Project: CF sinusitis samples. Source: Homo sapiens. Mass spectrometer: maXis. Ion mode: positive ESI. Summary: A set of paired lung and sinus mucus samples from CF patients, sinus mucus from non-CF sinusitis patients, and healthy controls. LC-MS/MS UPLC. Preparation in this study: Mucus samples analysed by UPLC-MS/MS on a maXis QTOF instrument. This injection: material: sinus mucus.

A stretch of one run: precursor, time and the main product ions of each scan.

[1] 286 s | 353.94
pk 124.08 520
pk 183.08 406
pk 189.04 577
pk 196.90 422
pk 210.22 520
pk 212.92 828
pk 214.91 455
pk 219.09 512
pk 224.90 479
pk 229.08 406
pk 240.90 447
pk 248.94 975
pk 252.91 430
pk 253.91 463
pk 255.88 414
pk 256.88 422
pk 264.53 503
pk 266.91 414
pk 270.90 430
pk 271.92 495
pk 276.89 999
pk 283.91 479
pk 287.88 544
pk 290.90 820
pk 293.86 439
pk 294.90 812
pk 300.91 463
pk 309.14 463
pk 310.89 577
pk 320.89 447
pk 320.99 495
pk 324.96 520
pk 326.39 471
pk 326.89 479
pk 328.93 406
pk 331.93 447

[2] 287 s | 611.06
pk 102.07 999
pk 117.10 461
pk 124.08 666
pk 133.09 681
pk 144.07 446
pk 146.10 620
pk 155.10 389
pk 166.09 604
pk 166.59 604
pk 169.12 430
pk 175.09 343
pk 177.11 825
pk 178.44 359
pk 188.11 359
pk 189.76 425
pk 190.13 425
pk 199.09 553
pk 199.13 400
pk 207.79 415
pk 221.14 374
pk 227.88 374
pk 232.14 584
pk 237.14 420
pk 241.12 379
pk 250.48 389
pk 253.64 379
pk 254.14 359
pk 254.64 348
pk 265.17 492
pk 269.14 384
pk 281.90 353
pk 329.52 425
pk 353.53 394
pk 408.25 364
pk 457.88 400
pk 532.81 369

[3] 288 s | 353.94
pk 97.99 459
pk 158.03 450
pk 162.92 377
pk 194.91 500
pk 195.90 369
pk 213.92 475
pk 214.92 524
pk 219.07 360
pk 219.10 385
pk 225.40 540
pk 228.88 352
pk 236.90 410
pk 237.95 385
pk 242.87 352
pk 249.08 483
pk 252.93 434
pk 254.90 459
pk 274.89 532
pk 275.04 418
pk 275.84 475
pk 285.18 369
pk 288.89 532
pk 291.40 590
pk 293.90 483
pk 294.87 360
pk 294.90 999
pk 294.93 508
pk 295.07 360
pk 299.24 410
pk 299.91 532
pk 303.06 467
pk 308.41 581
pk 308.88 377
pk 310.91 352
pk 312.92 852
pk 331.39 401

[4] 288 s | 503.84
pk 102.07 360
pk 124.08 382
pk 125.09 360
pk 133.09 331
pk 144.08 999
pk 166.42 377
pk 181.06 320
pk 188.11 377
pk 189.10 303
pk 210.11 445
pk 216.62 308
pk 304.89 303
pk 314.15 394
pk 330.47 308
pk 331.18 428
pk 360.38 434
pk 370.86 291
pk 370.89 451
pk 383.24 320
pk 384.88 320
pk 387.85 303
pk 395.87 297
pk 398.84 314
pk 399.85 411
pk 401.04 325
pk 405.16 360
pk 415.88 314
pk 418.81 434
pk 419.38 440
pk 420.82 457
pk 425.83 360
pk 435.22 320
pk 443.23 314
pk 446.84 308
pk 447.12 440
pk 448.81 297

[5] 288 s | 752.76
pk 117.09 791
pk 124.08 569
pk 125.08 486
pk 133.08 999
pk 144.08 798
pk 146.10 479
pk 155.10 458
pk 166.09 409
pk 168.07 423
pk 175.10 423
pk 177.12 881
pk 188.10 513
pk 190.13 402
pk 201.11 472
pk 210.12 520
pk 219.13 409
pk 220.13 444
pk 221.14 520
pk 223.12 562
pk 232.14 444
pk 243.15 395
pk 245.16 458
pk 250.47 486
pk 265.48 493
pk 287.19 416
pk 303.67 493
pk 308.84 465
pk 323.84 402
pk 348.70 451
pk 534.80 402
pk 555.79 500
pk 578.79 416
pk 650.60 479
pk 650.97 437
pk 656.79 416
pk 686.71 402

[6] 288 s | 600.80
pk 102.07 507
pk 117.10 485
pk 124.08 463
pk 133.09 927
pk 149.54 463
pk 155.10 492
pk 160.33 442
pk 176.11 572
pk 177.43 615
pk 177.62 470
pk 178.43 507
pk 188.10 890
pk 189.76 492
pk 193.11 543
pk 210.12 492
pk 211.10 608
pk 212.64 492
pk 214.12 536
pk 221.12 999
pk 247.53 565
pk 253.13 456
pk 254.51 558
pk 254.65 622
pk 258.15 500
pk 265.81 630
pk 287.15 456
pk 294.50 507
pk 312.64 478
pk 315.42 543
pk 358.52 492
pk 435.84 478
pk 442.86 521
pk 459.25 463
pk 467.32 470
pk 489.80 514
pk 497.92 449

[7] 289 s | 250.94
pk 97.99 436
pk 115.97 349
pk 116.93 496
pk 118.00 389
pk 139.96 315
pk 145.99 496
pk 147.43 537
pk 152.93 315
pk 156.96 396
pk 159.12 396
pk 164.93 309
pk 164.98 382
pk 167.04 422
pk 168.93 543
pk 172.96 436
pk 173.13 369
pk 174.99 429
pk 175.45 375
pk 179.92 543
pk 182.94 369
pk 186.94 349
pk 188.95 496
pk 189.16 563
pk 191.94 999
pk 193.08 355
pk 194.91 315
pk 200.95 932
pk 204.93 396
pk 208.33 396
pk 209.93 416
pk 214.91 724
pk 216.94 872
pk 230.94 322
pk 234.94 603
pk 234.97 469
pk 235.94 349

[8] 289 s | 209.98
pk 97.96 463
pk 98.06 342
pk 106.96 442
pk 115.97 684
pk 116.93 396
pk 122.95 396
pk 124.97 449
pk 124.99 436
pk 125.47 449
pk 132.05 456
pk 133.98 992
pk 134.95 396
pk 140.96 999
pk 142.99 872
pk 143.95 389
pk 145.12 342
pk 145.95 335
pk 147.01 355
pk 158.97 764
pk 170.73 409
pk 170.96 436
pk 172.97 550
pk 173.00 483
pk 174.98 375
pk 176.98 483
pk 177.90 335
pk 179.97 490
pk 184.97 516
pk 186.97 389
pk 187.00 335
pk 193.06 369
pk 194.91 375
pk 196.97 362
pk 204.01 375
pk 204.98 375
pk 209.95 436

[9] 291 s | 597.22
pk 102.07 362
pk 133.09 697
pk 140.41 416
pk 144.08 583
pk 146.09 346
pk 155.10 330
pk 156.43 346
pk 166.09 464
pk 168.11 432
pk 168.61 718
pk 170.06 502
pk 171.44 367
pk 177.11 999
pk 177.62 356
pk 188.10 410
pk 188.60 383
pk 190.11 346
pk 191.77 383
pk 193.78 405
pk 204.78 362
pk 206.77 410
pk 210.12 454
pk 212.64 362
pk 217.12 432
pk 220.45 335
pk 221.45 383
pk 221.63 351
pk 236.48 475
pk 250.47 508
pk 280.15 356
pk 297.16 389
pk 407.96 389
pk 448.26 502
pk 511.81 356
pk 527.95 389
pk 532.87 340

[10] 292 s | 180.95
pk 97.97 450
pk 100.94 237
pk 101.95 343
pk 103.06 262
pk 104.00 312
pk 115.95 406
pk 115.97 293
pk 116.94 575
pk 122.95 512
pk 128.98 250
pk 130.97 325
pk 134.95 375
pk 138.97 350
pk 140.96 281
pk 141.03 387
pk 143.17 100
pk 147.08 300
pk 150.96 293
pk 152.95 668
pk 153.14 319
pk 156.98 412
pk 158.97 955
pk 159.49 450
pk 172.09 250
pk 174.32 100
pk 174.99 818
pk 175.06 69
pk 176.93 269
pk 176.98 999
pk 177.98 181
pk 178.92 325

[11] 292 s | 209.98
pk 88.95 413
pk 106.96 796
pk 115.97 290
pk 120.95 395
pk 122.95 364
pk 128.98 333
pk 133.98 604
pk 134.94 253
pk 135.73 370
pk 136.48 450
pk 136.94 351
pk 140.96 999
pk 142.98 327
pk 144.00 364
pk 145.96 364
pk 150.96 487
pk 151.10 321
pk 154.96 475
pk 155.97 321
pk 156.97 296
pk 157.91 222
pk 157.94 462
pk 158.97 629
pk 159.83 259
pk 160.91 333
pk 160.98 487
pk 163.97 333
pk 164.46 358
pk 165.03 271
pk 168.93 247
pk 170.97 376
pk 174.99 339
pk 176.98 364
pk 194.92 247
pk 198.90 284
pk 205.91 253

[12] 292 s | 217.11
pk 92.95 250
pk 97.03 117
pk 100.99 375
pk 109.06 453
pk 112.92 343
pk 114.97 445
pk 122.02 421
pk 124.99 539
pk 128.99 367
pk 131.97 578
pk 132.08 453
pk 134.92 445
pk 134.95 539
pk 135.52 242
pk 138.97 148
pk 139.98 492
pk 140.92 445
pk 142.93 289
pk 149.10 421
pk 156.48 445
pk 156.96 367
pk 157.92 437
pk 158.97 460
pk 159.81 382
pk 165.01 476
pk 176.94 187
pk 176.98 250
pk 181.99 359
pk 184.94 437
pk 191.94 492
pk 200.00 343
pk 200.96 999
pk 204.90 289
pk 205.19 398
pk 209.95 554
pk 217.11 429

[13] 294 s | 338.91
pk 176.96 460
pk 194.98 380
pk 198.92 365
pk 201.99 436
pk 222.93 491
pk 224.89 523
pk 224.91 476
pk 236.92 396
pk 252.96 611
pk 254.88 547
pk 258.88 404
pk 258.90 444
pk 260.92 999
pk 261.91 507
pk 268.04 642
pk 269.93 539
pk 270.92 396
pk 274.89 396
pk 275.00 468
pk 278.91 777
pk 279.91 357
pk 283.42 611
pk 295.92 452
pk 296.19 444
pk 296.91 460
pk 298.88 587
pk 301.40 420
pk 306.90 420
pk 308.89 484
pk 310.93 412
pk 312.91 444
pk 313.90 491
pk 314.92 698
pk 329.89 373
pk 331.92 595
pk 337.18 500

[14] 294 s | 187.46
pk 96.99 813
pk 103.96 418
pk 106.96 697
pk 110.06 523
pk 115.96 534
pk 119.96 500
pk 120.97 151
pk 124.98 999
pk 125.94 906
pk 128.96 697
pk 128.98 987
pk 130.01 685
pk 133.98 871
pk 134.02 441
pk 134.48 569
pk 134.93 221
pk 140.92 569
pk 140.96 581
pk 143.09 709
pk 143.99 906
pk 144.97 685
pk 152.96 674
pk 153.03 488
pk 157.08 407
pk 157.96 627
pk 163.08 256
pk 167.04 500
pk 170.97 511
pk 171.10 674
pk 176.48 616
pk 176.98 441

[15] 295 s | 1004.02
pk 117.65 139
pk 205.09 192
pk 217.14 187
pk 245.13 269
pk 301.13 317
pk 337.16 144
pk 367.23 62
pk 391.81 48
pk 562.23 29
pk 577.33 144
pk 592.83 82
pk 739.30 274
pk 769.70 192
pk 832.64 53
pk 843.61 235
pk 844.58 154
pk 847.67 230
pk 855.57 173
pk 896.18 211
pk 897.57 144
pk 903.63 207
pk 916.63 192
pk 924.17 48
pk 925.26 110
pk 927.54 53
pk 943.60 197
pk 943.92 187
pk 943.99 999
pk 944.70 192
pk 944.99 264
pk 946.00 101

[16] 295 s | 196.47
pk 88.01 130
pk 107.06 168
pk 110.01 256
pk 113.94 268
pk 116.93 283
pk 116.97 157
pk 118.92 191
pk 118.96 203
pk 122.95 184
pk 132.92 195
pk 134.94 264
pk 135.06 161
pk 135.94 188
pk 136.94 253
pk 136.97 280
pk 138.95 647
pk 140.91 226
pk 140.94 145
pk 143.95 260
pk 144.97 245
pk 148.47 245
pk 152.95 153
pk 156.96 421
pk 157.97 280
pk 158.97 394
pk 170.93 199
pk 172.97 260
pk 174.98 999
pk 175.97 245
pk 178.95 184
pk 179.00 168
pk 190.93 214
pk 191.94 226
pk 191.98 276
pk 192.98 203
pk 194.91 237

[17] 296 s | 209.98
pk 88.95 281
pk 106.96 206
pk 115.97 258
pk 116.93 392
pk 118.94 226
pk 120.94 194
pk 123.95 281
pk 124.97 531
pk 127.95 297
pk 129.98 278
pk 132.90 178
pk 133.98 309
pk 135.44 226
pk 135.94 194
pk 136.95 214
pk 138.95 174
pk 138.97 238
pk 140.96 444
pk 142.05 222
pk 142.96 210
pk 142.98 266
pk 145.95 222
pk 152.96 250
pk 158.94 210
pk 158.97 999
pk 159.97 230
pk 160.90 392
pk 161.96 238
pk 168.93 190
pk 172.04 170
pk 176.98 341
pk 178.93 202
pk 191.45 194
pk 195.02 202
pk 195.92 206
pk 196.90 293

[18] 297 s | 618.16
pk 120.08 606
pk 133.08 436
pk 144.08 606
pk 153.09 712
pk 159.09 712
pk 164.12 542
pk 181.10 776
pk 186.12 414
pk 218.09 531
pk 221.12 680
pk 372.84 574
pk 380.86 489
pk 386.22 457
pk 393.19 617
pk 398.84 999
pk 434.85 967
pk 435.84 850
pk 457.92 755
pk 465.91 436
pk 469.26 648
pk 479.20 425
pk 481.31 797
pk 488.25 563
pk 488.73 744
pk 491.76 404
pk 495.80 659
pk 498.79 531
pk 526.84 414
pk 528.74 531
pk 532.82 425
pk 534.79 500
pk 539.99 414
pk 547.15 680
pk 559.14 744
pk 616.20 478
pk 618.16 882

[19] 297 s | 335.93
pk 115.08 447
pk 134.94 366
pk 152.95 348
pk 170.96 360
pk 171.04 304
pk 180.11 316
pk 196.92 335
pk 209.89 323
pk 230.92 292
pk 234.91 335
pk 237.88 285
pk 258.88 496
pk 260.92 298
pk 267.88 447
pk 269.41 379
pk 270.43 509
pk 272.89 341
pk 274.88 428
pk 276.91 577
pk 278.88 428
pk 278.91 366
pk 279.90 410
pk 280.39 391
pk 281.93 403
pk 290.89 348
pk 292.90 310
pk 294.90 707
pk 300.41 329
pk 302.89 335
pk 310.91 422
pk 312.91 999
pk 313.92 285
pk 314.88 298
pk 314.93 304
pk 329.89 360
pk 330.93 360

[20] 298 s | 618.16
pk 145.39 872
pk 146.09 627
pk 164.10 627
pk 168.11 637
pk 176.72 392
pk 179.14 480
pk 190.12 725
pk 200.11 470
pk 241.13 441
pk 250.18 999
pk 271.46 685
pk 288.92 411
pk 299.82 568
pk 318.92 431
pk 330.39 685
pk 359.89 666
pk 375.84 676
pk 381.72 509
pk 391.89 509
pk 399.85 509
pk 421.29 568
pk 425.23 676
pk 441.89 637
pk 444.39 735
pk 458.90 421
pk 470.29 411
pk 473.74 480
pk 478.20 421
pk 491.77 460
pk 492.81 441
pk 501.45 548
pk 503.31 715
pk 515.78 568
pk 537.28 490
pk 554.44 539
pk 618.15 725

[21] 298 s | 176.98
pk 53.26 186
pk 101.95 223
pk 112.99 292
pk 116.93 999
pk 116.98 298
pk 127.94 292
pk 134.94 340
pk 135.11 383
pk 136.98 229
pk 138.95 260
pk 140.96 898
pk 142.93 340
pk 152.95 223
pk 156.97 202
pk 158.97 595
pk 160.96 122
pk 170.96 287
pk 173.97 282
pk 174.98 324
pk 175.12 287
pk 176.97 340

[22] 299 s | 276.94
pk 117.93 495
pk 118.93 547
pk 134.94 513
pk 152.95 999
pk 161.00 817
pk 162.12 513
pk 162.94 434
pk 162.99 434
pk 169.98 556
pk 172.89 469
pk 174.97 452
pk 177.40 478
pk 179.01 521
pk 180.94 452
pk 191.44 513
pk 192.91 530
pk 194.91 513
pk 198.95 417
pk 203.94 469
pk 204.94 565
pk 210.94 643
pk 212.97 582
pk 215.02 443
pk 216.95 495
pk 217.94 434
pk 222.47 434
pk 224.89 417
pk 230.94 530
pk 234.95 921
pk 236.95 964
pk 240.46 495
pk 242.86 460
pk 243.92 756
pk 250.87 434
pk 254.95 504
pk 269.94 591

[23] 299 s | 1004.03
pk 72.96 45
pk 124.08 421
pk 158.08 240
pk 166.07 330
pk 175.06 413
pk 204.09 428
pk 206.55 165
pk 312.19 443
pk 407.25 481
pk 412.90 248
pk 415.29 263
pk 462.75 503
pk 593.33 165
pk 690.27 338
pk 728.30 390
pk 764.65 481
pk 825.15 360
pk 878.63 421
pk 881.51 165
pk 882.66 278
pk 891.65 248
pk 897.59 158
pk 913.56 158
pk 917.60 308
pk 944.01 999
pk 944.99 969
pk 945.10 120

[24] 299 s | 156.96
pk 97.96 536
pk 105.07 368
pk 106.96 576
pk 113.98 488
pk 115.97 999
pk 116.47 448
pk 116.93 839
pk 117.15 112
pk 117.68 304
pk 122.92 304
pk 122.95 408
pk 124.97 935
pk 125.02 496
pk 128.96 200
pk 133.98 312
pk 134.48 536
pk 134.95 440
pk 136.95 368
pk 137.94 96
pk 138.94 496
pk 138.96 328
pk 142.99 999
pk 152.96 703
pk 153.07 216

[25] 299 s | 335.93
pk 101.95 459
pk 121.06 393
pk 134.95 524
pk 188.92 500
pk 198.92 516
pk 203.10 516
pk 215.95 508
pk 255.97 622
pk 260.41 434
pk 260.92 491
pk 263.14 598
pk 264.89 696
pk 269.92 581
pk 270.88 639
pk 271.43 385
pk 272.40 573
pk 272.93 500
pk 273.89 393
pk 276.89 999
pk 276.95 483
pk 278.90 549
pk 281.89 565
pk 289.42 516
pk 290.90 794
pk 293.65 393
pk 294.91 761
pk 295.90 467
pk 296.91 418
pk 297.06 426
pk 299.91 434
pk 308.91 483
pk 311.20 442
pk 312.91 950
pk 313.68 393
pk 318.90 516
pk 330.92 385

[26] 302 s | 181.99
pk 97.97 252
pk 100.93 267
pk 101.95 999
pk 104.96 173
pk 106.96 292
pk 115.05 287
pk 115.97 262
pk 116.93 232
pk 116.97 292
pk 118.93 262
pk 120.95 257
pk 121.98 262
pk 122.95 490
pk 132.90 277
pk 133.97 59
pk 135.94 297
pk 136.93 198
pk 138.96 94
pk 140.96 326
pk 142.98 341
pk 144.91 292
pk 145.96 317
pk 152.95 292
pk 153.02 74
pk 156.97 183
pk 158.97 292
pk 163.96 272
pk 168.97 351
pk 170.92 208
pk 171.22 237
pk 176.98 435

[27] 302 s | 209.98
pk 88.95 427
pk 92.90 473
pk 97.96 381
pk 106.96 401
pk 106.96 513
pk 115.97 999
pk 116.93 348
pk 120.95 440
pk 122.95 585
pk 124.97 624
pk 124.99 302
pk 126.97 342
pk 128.97 421
pk 133.98 802
pk 134.94 401
pk 134.98 467
pk 138.18 329
pk 140.96 342
pk 142.98 355
pk 152.95 329
pk 156.97 447
pk 158.97 782
pk 162.96 460
pk 167.46 329
pk 168.92 611
pk 168.97 453
pk 170.96 388
pk 171.97 368
pk 174.99 447
pk 176.98 730
pk 178.92 401
pk 194.91 421
pk 195.00 513
pk 200.98 447
pk 203.50 335
pk 204.94 322

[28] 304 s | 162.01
pk 88.95 417
pk 97.96 490
pk 101.95 368
pk 104.00 300
pk 106.97 625
pk 110.07 331
pk 115.97 441
pk 116.01 184
pk 116.93 337
pk 120.07 306
pk 122.06 343
pk 122.11 55
pk 124.98 190
pk 133.98 999
pk 135.11 858
pk 135.94 245
pk 138.95 368
pk 142.98 791
pk 143.21 98
pk 144.11 110
pk 146.09 270
pk 152.95 282
pk 154.95 398
pk 156.01 86
pk 156.90 251
pk 156.97 276

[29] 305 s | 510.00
pk 133.09 999
pk 139.07 500
pk 144.07 500
pk 166.09 643
pk 188.60 449
pk 212.13 500
pk 232.12 466
pk 289.92 372
pk 294.90 423
pk 304.90 356
pk 327.22 466
pk 370.89 364
pk 371.88 423
pk 372.90 339
pk 382.87 372
pk 388.90 838
pk 389.16 491
pk 389.89 356
pk 390.89 567
pk 393.31 550
pk 393.81 356
pk 396.85 339
pk 409.03 508
pk 414.88 618
pk 416.85 347
pk 416.90 500
pk 426.30 669
pk 426.85 406
pk 427.19 466
pk 428.84 432
pk 433.02 372
pk 436.84 474
pk 442.85 466
pk 443.79 474
pk 451.50 423
pk 471.14 339

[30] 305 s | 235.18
pk 98.98 467
pk 107.05 387
pk 110.97 483
pk 115.03 516
pk 121.95 435
pk 122.97 677
pk 130.94 411
pk 134.94 999
pk 134.98 637
pk 140.92 475
pk 141.94 548
pk 146.91 524
pk 155.92 878
pk 157.14 516
pk 160.91 483
pk 162.96 556
pk 164.93 749
pk 166.93 516
pk 173.93 628
pk 176.90 612
pk 177.91 419
pk 178.93 669
pk 181.93 483
pk 186.94 548
pk 187.03 443
pk 187.42 580
pk 191.94 588
pk 192.94 403
pk 193.94 910
pk 195.92 500
pk 198.91 451
pk 200.93 846
pk 200.95 556
pk 209.95 387
pk 222.94 419
pk 232.85 387

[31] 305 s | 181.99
pk 88.95 507
pk 97.97 745
pk 101.95 328
pk 106.96 992
pk 111.09 60
pk 115.97 380
pk 116.93 388
pk 118.93 313
pk 121.96 358
pk 122.95 813
pk 124.99 224
pk 133.98 350
pk 134.94 671
pk 136.94 380
pk 138.96 425
pk 140.96 485
pk 142.98 589
pk 151.50 75
pk 152.95 336
pk 154.95 320
pk 158.97 962
pk 163.96 455
pk 166.08 276
pk 167.07 231
pk 167.90 157
pk 168.97 410
pk 170.96 268
pk 176.98 999
pk 179.38 231

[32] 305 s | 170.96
pk 97.96 323
pk 116.93 639
pk 132.00 353
pk 133.98 779
pk 134.94 999
pk 141.03 201
pk 141.10 262
pk 151.00 317
pk 152.95 396
pk 156.97 469
pk 168.93 390
pk 170.96 670

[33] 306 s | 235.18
pk 55.97 65
pk 96.09 640
pk 97.96 630
pk 120.23 999
pk 121.03 597
pk 127.11 608
pk 133.83 228
pk 134.09 521
pk 134.94 597
pk 135.11 912
pk 135.46 130
pk 137.97 847
pk 140.98 630
pk 141.98 206
pk 158.93 510
pk 173.05 630
pk 176.98 662
pk 179.07 554
pk 183.91 576
pk 185.91 684
pk 185.94 706
pk 186.93 760
pk 191.94 684
pk 195.90 445
pk 197.95 749
pk 198.92 944
pk 201.44 434
pk 201.95 912
pk 208.29 87
pk 211.99 739
pk 212.92 348
pk 216.95 576
pk 218.94 391
pk 231.93 684
pk 234.94 467

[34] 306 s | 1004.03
pk 291.23 46
pk 334.10 420
pk 368.13 168
pk 528.01 366
pk 586.44 122
pk 657.46 191
pk 686.70 305
pk 752.73 343
pk 808.59 336
pk 829.70 282
pk 835.83 122
pk 846.60 320
pk 865.66 404
pk 878.76 46
pk 880.62 450
pk 882.71 389
pk 891.67 313
pk 893.65 221
pk 894.62 175
pk 899.63 320
pk 903.06 290
pk 903.64 359
pk 924.98 351
pk 927.06 198
pk 943.99 999
pk 944.17 511
pk 944.97 450
pk 945.03 778
pk 945.69 145
pk 946.00 168
pk 946.05 343
pk 946.48 175
pk 946.79 160
pk 949.18 168
pk 985.10 541

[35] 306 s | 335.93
pk 144.91 454
pk 152.95 427
pk 156.89 427
pk 162.92 445
pk 163.15 500
pk 170.97 463
pk 176.90 799
pk 180.98 681
pk 185.91 490
pk 214.93 536
pk 225.95 518
pk 235.37 618
pk 238.89 854
pk 238.94 690
pk 243.87 654
pk 248.91 445
pk 251.92 490
pk 258.88 599
pk 271.91 690
pk 272.90 436
pk 276.90 518
pk 277.89 500
pk 280.08 636
pk 281.43 618
pk 290.94 481
pk 292.41 454
pk 294.90 708
pk 297.91 572
pk 299.41 554
pk 299.91 636
pk 305.40 463
pk 310.92 954
pk 312.91 999
pk 312.94 445
pk 314.39 509
pk 330.93 472

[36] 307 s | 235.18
pk 99.99 466
pk 118.93 580
pk 125.48 485
pk 134.94 599
pk 141.96 485
pk 144.91 428
pk 147.12 504
pk 148.11 571
pk 152.95 523
pk 157.07 561
pk 159.96 533
pk 160.91 542
pk 164.93 457
pk 170.92 457
pk 171.09 457
pk 173.93 495
pk 178.92 419
pk 183.03 514
pk 183.82 476
pk 190.92 514
pk 191.94 533
pk 196.94 419
pk 198.92 599
pk 200.93 447
pk 200.95 542
pk 200.99 542
pk 204.94 504
pk 213.44 809
pk 216.94 428
pk 217.93 495
pk 218.89 514
pk 218.93 999
pk 220.10 590
pk 223.94 590
pk 229.04 457
pk 233.20 476

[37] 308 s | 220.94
pk 97.99 300
pk 101.95 305
pk 116.93 562
pk 122.95 541
pk 134.94 825
pk 135.92 263
pk 135.94 289
pk 140.96 999
pk 152.95 699
pk 156.98 331
pk 158.97 620
pk 159.20 68
pk 162.94 247
pk 165.99 210
pk 166.94 368
pk 170.97 294
pk 174.04 189
pk 175.90 195
pk 176.98 221
pk 188.97 179
pk 194.91 342
pk 197.95 310
pk 209.43 284
pk 212.92 258
pk 221.10 200

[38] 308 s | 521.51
pk 133.59 541
pk 144.08 697
pk 155.10 550
pk 157.02 578
pk 157.09 486
pk 188.10 513
pk 196.95 532
pk 210.11 605
pk 214.12 568
pk 245.08 669
pk 279.17 532
pk 324.09 541
pk 330.89 541
pk 368.48 669
pk 370.88 486
pk 392.77 568
pk 409.80 495
pk 417.88 632
pk 418.83 504
pk 425.53 687
pk 430.81 522
pk 435.86 532
pk 436.85 486
pk 450.87 687
pk 451.49 578
pk 463.00 541
pk 478.13 532
pk 480.48 532
pk 480.99 586
pk 482.86 513
pk 489.48 999
pk 493.82 495
pk 498.49 898
pk 499.01 504
pk 507.49 669
pk 508.01 513

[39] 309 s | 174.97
pk 88.95 393
pk 115.97 438
pk 116.93 516
pk 118.92 335
pk 119.90 174
pk 120.10 412
pk 120.95 574
pk 122.95 322
pk 125.48 258
pk 128.97 432
pk 130.08 297
pk 133.98 393
pk 134.95 535
pk 137.45 406
pk 138.95 973
pk 138.97 316
pk 139.95 586
pk 140.96 400
pk 140.99 309
pk 142.98 696
pk 143.95 406
pk 148.95 284
pk 150.95 348
pk 152.96 316
pk 155.96 290
pk 156.03 219
pk 156.97 812
pk 157.35 148
pk 164.46 432
pk 164.96 425
pk 173.47 470
pk 174.97 999

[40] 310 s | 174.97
pk 88.95 343
pk 97.99 378
pk 99.93 197
pk 100.95 273
pk 115.06 354
pk 115.97 302
pk 116.93 314
pk 117.93 273
pk 118.93 674
pk 120.95 366
pk 122.95 209
pk 125.97 366
pk 127.94 325
pk 132.00 221
pk 134.35 186
pk 134.81 81
pk 134.94 256
pk 135.10 238
pk 138.95 999
pk 139.01 64
pk 140.96 360
pk 145.96 383
pk 152.95 343
pk 153.05 314
pk 155.95 366
pk 156.96 964
pk 157.97 215
pk 158.96 215
pk 172.97 488
pk 174.97 953
